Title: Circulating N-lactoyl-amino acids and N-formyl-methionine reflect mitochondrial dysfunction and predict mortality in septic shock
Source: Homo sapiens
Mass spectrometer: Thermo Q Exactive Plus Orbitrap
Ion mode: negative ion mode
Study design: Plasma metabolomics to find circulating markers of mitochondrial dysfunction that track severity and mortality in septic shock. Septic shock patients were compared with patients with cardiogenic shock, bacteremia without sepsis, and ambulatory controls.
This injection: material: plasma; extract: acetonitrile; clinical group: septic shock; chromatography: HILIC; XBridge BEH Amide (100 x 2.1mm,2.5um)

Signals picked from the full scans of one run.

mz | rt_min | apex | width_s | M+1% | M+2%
73.030 | 1.45 | 9.5e5 | 88 | - | -
419.208 | 1.45 | 7.3e5 | 5 | 24 | -
225.070 | 1.45 | 5.0e5 | 5 | - | -
224.564 | 1.45 | 4.1e5 | 3 | - | -
296.231 | 1.45 | 2.4e5 | 5 | - | -
443.175 | 1.45 | 2.4e5 | 3 | - | -
116.935 | 1.45 | 2.0e5 | 5 | - | -
319.228 | 1.45 | 1.6e5 | 5 | - | -
130.066 | 1.45 | 1.2e5 | 5 | - | -
324.254 | 1.45 | 1.2e5 | 5 | - | -
99.045 | 1.45 | 1.0e5 | 5 | - | -
501.395 | 1.45 | 8.8e4 | 5 | - | -
142.051 | 1.47 | 8.9e5 | 6 | - | -
329.176 | 1.47 | 7.5e5 | 6 | - | -
221.155 | 1.47 | 7.2e5 | 7 | 19 | -
293.213 | 1.47 | 7.0e5 | 5 | - | -
312.823 | 1.47 | 5.7e5 | 10 | - | -
267.197 | 1.47 | 5.5e5 | 6 | - | -
185.155 | 1.47 | 5.4e5 | 5 | - | -
87.045 | 1.47 | 5.3e5 | 9 | - | -
181.135 | 1.47 | 4.0e5 | 3 | - | -
892.607 | 1.47 | 3.5e5 | 5 | 74 | -
384.048 | 1.47 | 3.1e5 | 6 | - | -
338.270 | 1.47 | 2.4e5 | 6 | - | -
414.058 | 1.47 | 2.1e5 | 5 | - | -
291.197 | 1.47 | 1.5e5 | 5 | - | -
223.109 | 1.47 | 1.5e5 | 3 | - | -
301.181 | 1.47 | 1.0e5 | 6 | - | -
617.443 | 1.47 | 9.3e4 | 5 | - | -
251.012 | 1.47 | 9.2e4 | 5 | - | -
398.266 | 1.49 | 7.3e5 | 5 | - | -
368.219 | 1.49 | 6.2e5 | 5 | - | -
838.561 | 1.49 | 5.4e5 | 7 | 48 | -
370.235 | 1.49 | 4.7e5 | 3 | - | -
450.298 | 1.49 | 4.4e5 | 6 | - | -
396.251 | 1.49 | 4.3e5 | 6 | - | -
446.219 | 1.49 | 3.7e5 | 3 | - | -
852.614 | 1.49 | 3.4e5 | 5 | 56 | -
93.035 | 1.49 | 3.0e5 | 8 | - | -
407.208 | 1.49 | 2.8e5 | 6 | - | -
